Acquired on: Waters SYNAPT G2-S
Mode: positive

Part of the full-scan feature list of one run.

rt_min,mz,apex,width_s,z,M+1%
9.01,283.177,3.0e2,26,-,-
9.07,988.160,4.6e2,36,-,-
9.07,985.319,3.7e2,30,-,-
9.07,83.078,3.1e2,17,-,-
9.10,796.771,5.2e2,13,-,-
9.10,192.155,5.2e2,171,-,-
9.10,169.090,5.1e2,24,-,-
9.10,721.533,4.8e2,28,-,-
9.10,820.702,3.4e2,13,-,-
9.13,738.255,4.6e2,17,-,-
9.17,371.232,4.6e2,30,-,-
9.17,994.350,3.7e2,22,-,-
9.20,722.530,4.7e2,45,-,-
9.25,805.689,3.9e2,28,-,-
9.25,834.727,3.8e2,26,-,-
9.25,613.202,3.6e2,21,-,-
9.29,984.325,5.3e2,36,-,-
9.29,428.046,4.6e2,18,-,-
9.29,432.287,4.5e2,17,-,-
9.32,829.707,5.0e2,22,-,-
9.35,874.771,5.0e2,47,-,-
9.35,429.095,4.2e2,40,-,-
9.35,196.874,3.8e2,19,-,-
9.35,825.805,3.3e2,10,-,-
9.35,949.326,2.6e2,17,-,-
9.39,381.085,4.7e2,13,-,-
9.39,151.081,4.2e2,21,-,-
9.42,457.279,4.4e2,26,-,-
9.42,833.709,3.5e2,40,-,-
9.42,167.149,2.9e2,32,-,-
9.42,132.096,2.5e2,20,-,-
9.47,837.272,4.7e2,15,-,-
9.47,196.870,4.4e2,19,-,-
9.51,160.896,4.6e2,32,-,-
9.54,369.432,3.8e2,19,-,-
9.54,768.741,3.8e2,17,-,-
9.61,721.526,3.3e2,19,-,-
9.61,89.053,2.9e2,19,-,-
9.64,824.798,4.6e2,42,-,-
9.64,761.637,3.6e2,17,-,-
9.69,343.298,5.3e2,24,-,-
9.76,775.647,5.4e2,62,-,-
9.76,872.751,4.1e2,38,-,-
9.79,993.945,4.8e2,22,-,-
9.79,1059.338,4.3e2,21,-,-
9.79,801.660,2.8e2,17,-,-
9.79,162.107,2.7e2,32,-,-
9.83,139.044,4.1e2,11,-,-
9.86,779.733,5.0e2,20,-,-
9.86,538.176,3.9e2,94,-,-
9.86,362.308,2.8e2,22,-,-
9.86,787.651,2.5e2,20,-,-
9.95,993.345,4.5e2,24,-,-
9.98,1132.368,4.7e2,24,-,-
9.98,202.175,3.2e2,22,-,-
10.01,537.500,5.0e2,64,-,-
10.01,371.232,4.8e2,38,-,-
10.01,902.801,3.6e2,28,-,-
10.01,224.125,2.9e2,11,-,-
10.04,871.744,4.7e2,34,-,-
10.04,409.288,4.1e2,32,-,-
10.13,993.534,5.4e2,15,-,-
10.13,804.682,5.2e2,43,-,-
10.13,1059.348,4.0e2,28,-,-
10.13,171.144,3.7e2,26,-,-
10.17,211.141,5.1e2,98,-,-
10.20,83.078,3.9e2,45,-,-
10.20,810.787,3.8e2,26,-,-
10.23,177.107,2.8e2,19,-,-
10.26,212.234,5.3e2,80,-,-
10.35,835.261,5.4e2,17,-,-
10.35,300.291,4.5e2,32,-,-
10.35,983.305,4.0e2,15,-,-
10.35,790.659,3.9e2,17,-,-
10.39,457.278,5.4e2,47,-,-
10.39,1058.342,5.0e2,18,-,-
10.42,241.270,3.9e2,55,-,-
10.48,316.284,5.4e2,20,-,-
10.54,343.297,5.5e2,43,-,-
10.54,779.359,4.6e2,24,-,-
10.54,613.202,4.4e2,38,-,-
10.54,824.806,4.1e2,32,-,-
10.54,138.049,3.3e2,20,-,-
10.57,476.317,3.6e2,30,-,-
10.57,318.280,2.9e2,22,-,-
10.64,819.706,5.5e2,15,-,-
10.67,833.723,5.0e2,88,-,-
10.73,782.753,5.0e2,32,-,-
10.73,845.749,4.6e2,30,-,-
10.73,239.147,3.3e2,24,-,-
10.76,133.080,5.2e2,139,-,-
10.76,829.703,4.1e2,32,-,-
10.79,1058.340,3.3e2,13,-,-
10.86,871.747,5.2e2,13,-,-
10.86,347.316,3.6e2,11,-,-
10.89,362.309,5.1e2,49,-,-
10.89,160.896,4.8e2,55,-,-
10.95,847.736,5.4e2,62,-,-
10.95,365.161,5.2e2,20,-,-
10.95,775.649,5.1e2,36,-,-
10.95,688.225,4.6e2,15,-,-
10.95,668.641,4.1e2,51,-,-
11.01,910.294,4.9e2,30,-,-
11.04,819.700,4.9e2,38,-,-
11.04,1132.375,4.6e2,18,-,-
11.04,860.751,4.5e2,15,-,-
11.16,241.269,4.8e2,24,-,-
11.16,212.233,4.5e2,15,-,-
11.20,138.050,5.4e2,24,-,-
11.20,318.280,2.3e2,19,-,-
11.26,859.743,4.7e2,13,-,-
11.26,327.080,4.2e2,13,-,-
11.30,523.483,3.4e2,13,-,-
11.33,537.178,4.7e2,15,-,-
11.42,268.298,4.6e2,28,-,-
11.42,790.673,4.4e2,30,-,-
11.42,160.896,3.4e2,21,-,-
11.45,211.140,4.5e2,77,-,-
11.48,457.279,4.4e2,22,-,-
11.48,239.146,4.3e2,18,-,-
11.52,268.262,4.3e2,18,-,-
11.60,139.044,4.6e2,45,-,-
11.60,296.067,3.8e2,30,-,-
11.67,429.095,5.4e2,40,-,-
11.67,306.308,3.9e2,36,-,-
11.79,910.294,5.1e2,49,-,-
11.82,432.287,3.6e2,13,-,-
11.82,138.049,2.8e2,13,-,-
11.86,537.179,4.0e2,28,-,-
11.92,1128.363,5.4e2,45,-,-
11.92,859.749,5.3e2,13,-,-
11.95,197.124,3.4e2,13,-,-
12.17,984.321,5.0e2,28,-,-
12.55,732.166,5.3e2,62,-,-
12.55,487.519,5.0e2,11,-,-
12.58,343.299,4.8e2,21,-,-
12.70,133.080,4.7e2,34,-,-
12.86,269.098,4.7e2,19,-,-
13.14,1128.364,4.0e2,36,-,-
13.26,160.896,4.7e2,20,-,-
13.36,348.329,5.2e2,19,-,-
13.61,133.079,5.1e2,28,-,-
13.95,476.318,5.5e2,36,-,-
14.02,432.289,4.2e2,17,-,-
14.05,678.499,3.3e2,34,-,-
14.14,327.202,5.2e2,62,-,-
14.14,804.680,4.5e2,11,-,-
14.14,457.278,3.8e2,17,-,-
14.17,409.287,4.9e2,34,-,-
14.21,259.281,3.0e2,15,-,-
14.24,171.144,5.3e2,13,-,-
14.24,369.432,2.7e2,26,-,-
14.27,200.233,3.2e2,28,-,-
14.33,1057.361,4.3e2,13,-,-
14.36,362.309,4.5e2,53,-,-
14.43,139.117,4.4e2,36,-,-
14.43,948.324,3.7e2,20,-,-
14.46,842.706,4.9e2,41,-,-
14.46,272.255,4.1e2,22,-,-
14.46,787.654,2.8e2,24,-,-
14.49,919.749,3.2e2,15,-,-
14.55,805.700,5.3e2,11,-,-
14.55,769.733,4.7e2,17,-,-
14.55,284.236,4.1e2,43,-,-
14.55,538.508,3.9e2,15,-,-
14.55,798.781,3.8e2,11,-,-
14.55,283.175,3.5e2,17,-,-
14.55,813.663,3.2e2,13,-,-
14.55,520.347,2.4e2,21,-,-
14.58,920.754,4.9e2,13,-,-
14.58,808.769,4.0e2,23,-,-
14.58,806.689,2.9e2,23,-,-
14.58,1117.391,2.2e2,11,-,-
14.61,1132.350,3.7e2,19,-,-
14.61,675.227,2.7e2,19,-,-
14.61,821.706,2.4e2,13,-,-
14.61,239.145,2.3e2,11,-,-
14.65,430.249,5.1e2,23,-,-
14.65,839.687,3.1e2,19,-,-
14.65,881.739,2.5e2,17,-,-
14.68,747.587,5.0e2,21,-,-
14.68,98.968,2.7e2,15,-,-
14.73,829.753,4.4e2,21,-,-
14.80,888.796,5.2e2,21,-,-
14.80,798.768,3.9e2,15,-,-
14.80,372.347,2.5e2,9,-,-
